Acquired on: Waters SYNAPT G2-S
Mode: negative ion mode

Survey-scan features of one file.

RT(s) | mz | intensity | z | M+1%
719 | 151.012 | 1.8e2 | - | -
719 | 333.938 | 1.6e2 | - | -
719 | 263.959 | 1.5e2 | - | -
719 | 831.753 | 1.5e2 | - | -
724 | 610.820 | 4.6e2 | - | -
724 | 794.720 | 2.2e2 | - | -
724 | 187.022 | 1.6e2 | - | -
724 | 826.733 | 1.4e2 | - | -
727 | 586.801 | 3.3e2 | - | -
732 | 157.012 | 8.9e2 | - | -
732 | 128.035 | 3.1e2 | - | -
732 | 578.864 | 2.5e2 | - | -
732 | 606.872 | 2.5e2 | - | -
732 | 278.971 | 2.2e2 | - | -
732 | 752.715 | 2.1e2 | - | -
732 | 434.856 | 1.9e2 | - | -
732 | 277.068 | 1.6e2 | - | -
732 | 349.912 | 1.5e2 | - | -
735 | 213.015 | 8.9e2 | - | -
735 | 280.897 | 1.7e2 | - | -
735 | 779.743 | 1.4e2 | - | -
740 | 406.852 | 6.0e2 | - | -
740 | 774.792 | 4.4e2 | - | -
740 | 684.742 | 3.2e2 | - | -
740 | 596.841 | 2.9e2 | - | -
740 | 842.783 | 2.8e2 | - | -
740 | 832.746 | 2.8e2 | - | -
740 | 670.768 | 2.5e2 | - | -
740 | 848.768 | 2.4e2 | - | -
740 | 810.679 | 2.2e2 | - | -
740 | 808.838 | 2.1e2 | - | -
740 | 798.708 | 2.0e2 | - | -
740 | 230.899 | 1.4e2 | - | -
740 | 210.983 | 1.2e2 | - | -
743 | 374.900 | 4.2e2 | - | -
743 | 418.878 | 3.5e2 | - | -
743 | 324.889 | 3.0e2 | - | -
743 | 101.941 | 1.5e2 | - | -
747 | 422.827 | 2.4e2 | - | -
747 | 384.191 | 1.6e2 | - | -
752 | 322.213 | 3.8e2 | - | -
752 | 490.813 | 3.8e2 | - | -
752 | 805.736 | 2.5e2 | - | -
752 | 616.758 | 2.4e2 | - | -
752 | 265.904 | 2.3e2 | - | -
752 | 448.830 | 2.2e2 | - | -
752 | 492.358 | 1.9e2 | - | -
752 | 518.820 | 1.5e2 | - | -
755 | 136.892 | 1.3e3 | - | -
755 | 425.256 | 4.8e2 | - | -
755 | 142.996 | 3.4e2 | - | -
755 | 121.030 | 3.1e2 | - | -
755 | 726.723 | 3.1e2 | - | -
755 | 225.955 | 2.6e2 | - | -
755 | 136.040 | 1.8e2 | - | -
760 | 279.163 | 1.5e3 | - | -
760 | 321.210 | 9.1e2 | - | -
760 | 773.785 | 2.3e2 | - | -
760 | 417.889 | 2.1e2 | - | -
763 | 379.155 | 1.2e3 | 1 | 21
763 | 138.020 | 5.7e2 | - | -
763 | 754.729 | 3.3e2 | - | -
763 | 197.992 | 3.2e2 | - | -
763 | 600.781 | 2.8e2 | - | -
763 | 377.160 | 2.7e2 | - | -
763 | 233.155 | 1.9e2 | - | -
763 | 349.011 | 1.4e2 | - | -
768 | 408.851 | 3.1e2 | - | -
768 | 187.098 | 2.6e2 | - | -
768 | 836.756 | 2.3e2 | - | -
768 | 658.734 | 2.1e2 | - | -
768 | 135.971 | 1.8e2 | - | -
768 | 702.715 | 1.7e2 | - | -
768 | 181.991 | 1.7e2 | - | -
772 | 351.219 | 4.9e2 | - | -
772 | 838.691 | 3.0e2 | - | -
772 | 213.038 | 3.0e2 | - | -
772 | 256.902 | 2.8e2 | - | -
772 | 395.127 | 2.0e2 | - | -
772 | 826.794 | 1.9e2 | - | -
775 | 311.201 | 3.8e2 | - | -
775 | 172.957 | 2.5e2 | - | -
775 | 768.705 | 2.4e2 | - | -
775 | 165.040 | 1.9e2 | - | -
775 | 323.168 | 1.6e2 | - | -
780 | 491.357 | 3.6e2 | - | -
780 | 360.972 | 2.9e2 | - | -
780 | 680.844 | 2.1e2 | - | -
780 | 173.082 | 1.7e2 | - | -
783 | 642.761 | 4.6e2 | - | -
783 | 196.024 | 4.0e2 | - | -
783 | 263.877 | 3.0e2 | - | -
783 | 796.707 | 2.8e2 | - | -
788 | 558.801 | 5.4e2 | - | -
788 | 574.773 | 4.2e2 | - | -
791 | 280.907 | 8.5e2 | - | -
791 | 432.855 | 7.7e2 | - | -
791 | 696.772 | 6.3e2 | - | -
791 | 793.783 | 4.2e2 | - | -
791 | 197.964 | 3.8e2 | - | -
791 | 586.800 | 3.7e2 | - | -
791 | 602.780 | 3.0e2 | - | -
791 | 728.721 | 2.2e2 | - | -
796 | 652.789 | 1.7e3 | - | -
796 | 804.738 | 1.7e3 | 1 | 23
796 | 736.750 | 1.2e3 | - | -
796 | 516.817 | 9.8e2 | - | -
796 | 820.714 | 8.8e2 | 1 | 32
796 | 710.748 | 7.0e2 | - | -
796 | 752.725 | 6.9e2 | - | -
796 | 486.867 | 6.3e2 | - | -
796 | 128.960 | 6.2e2 | - | -
796 | 832.751 | 5.9e2 | - | -
796 | 780.730 | 5.8e2 | - | -
796 | 628.784 | 5.6e2 | - | -
796 | 848.710 | 4.8e2 | - | -
796 | 338.865 | 4.2e2 | - | -
796 | 822.756 | 4.2e2 | - | -
796 | 781.775 | 4.0e2 | - | -
796 | 780.778 | 3.5e2 | - | -
796 | 225.000 | 2.0e2 | - | -
800 | 500.842 | 2.1e3 | - | -
800 | 526.852 | 1.5e3 | - | -
800 | 129.975 | 1.4e3 | - | -
800 | 706.803 | 1.3e3 | - | -
800 | 774.789 | 1.3e3 | - | -
800 | 584.803 | 1.2e3 | - | -
800 | 762.760 | 1.2e3 | - | -
800 | 842.779 | 1.2e3 | - | -
800 | 638.814 | 1.1e3 | - | -
800 | 322.892 | 1.0e3 | - | -
800 | 694.773 | 9.8e2 | - | -
800 | 778.733 | 9.5e2 | - | -
800 | 832.741 | 9.1e2 | - | -
800 | 196.947 | 9.1e2 | - | -
800 | 621.847 | 9.1e2 | - | -
800 | 626.786 | 8.6e2 | - | -
800 | 764.760 | 8.5e2 | - | -
800 | 474.839 | 8.4e2 | - | -
800 | 794.706 | 7.0e2 | - | -
800 | 502.840 | 7.0e2 | - | -
800 | 848.763 | 6.2e2 | 1 | 86
800 | 401.910 | 5.8e2 | - | -
800 | 392.875 | 4.9e2 | - | -
800 | 712.746 | 4.5e2 | - | -
800 | 476.838 | 4.4e2 | - | -
800 | 764.801 | 4.4e2 | - | -
800 | 125.929 | 4.1e2 | - | -
800 | 114.989 | 3.7e2 | - | -
800 | 670.767 | 3.0e2 | - | -
800 | 844.772 | 2.1e2 | - | -
803 | 325.183 | 1.5e3 | - | -
808 | 134.865 | 2.0e3 | - | -
808 | 231.931 | 1.5e3 | - | -
808 | 136.863 | 9.3e2 | - | -
808 | 339.911 | 2.5e2 | - | -
812 | 268.867 | 1.8e3 | - | -
812 | 194.905 | 1.6e3 | - | -
812 | 168.989 | 1.2e3 | - | -
812 | 149.994 | 1.0e3 | - | -
812 | 353.198 | 9.0e2 | - | -
812 | 135.971 | 8.8e2 | - | -
812 | 246.886 | 7.7e2 | - | -
812 | 250.840 | 6.4e2 | - | -
812 | 158.978 | 5.3e2 | - | -
816 | 281.621 | 2.0e3 | - | -
816 | 224.061 | 1.5e3 | - | -
816 | 584.230 | 1.2e3 | - | -
816 | 245.067 | 8.7e2 | - | -
816 | 261.850 | 7.2e2 | - | -
816 | 173.871 | 7.1e2 | - | -
816 | 265.827 | 5.5e2 | - | -
816 | 238.077 | 5.3e2 | - | -
816 | 464.280 | 2.7e2 | - | -
816 | 196.920 | 2.4e2 | - | -
816 | 215.867 | 2.2e2 | - | -
820 | 263.866 | 9.2e2 | - | -
820 | 148.900 | 4.2e2 | - | -
820 | 375.840 | 4.0e2 | - | -
820 | 191.935 | 3.8e2 | - | -
820 | 394.889 | 3.6e2 | - | -
820 | 180.899 | 3.1e2 | - | -
820 | 221.839 | 3.0e2 | - | -
820 | 416.843 | 2.9e2 | - | -
820 | 457.793 | 2.8e2 | - | -
820 | 274.857 | 2.4e2 | - | -
820 | 172.866 | 1.8e2 | - | -
824 | 190.928 | 2.0e3 | - | -
824 | 307.855 | 1.5e3 | 1 | 23
824 | 291.883 | 8.2e2 | - | -
824 | 323.854 | 7.7e2 | - | -
824 | 217.860 | 4.5e2 | - | -
824 | 193.918 | 4.0e2 | - | -
824 | 326.902 | 4.0e2 | - | -
824 | 391.842 | 4.0e2 | - | -
824 | 592.726 | 3.9e2 | - | -
824 | 342.824 | 3.7e2 | - | -
824 | 456.788 | 3.2e2 | - | -
824 | 452.812 | 2.9e2 | - | -
824 | 475.800 | 2.8e2 | - | -
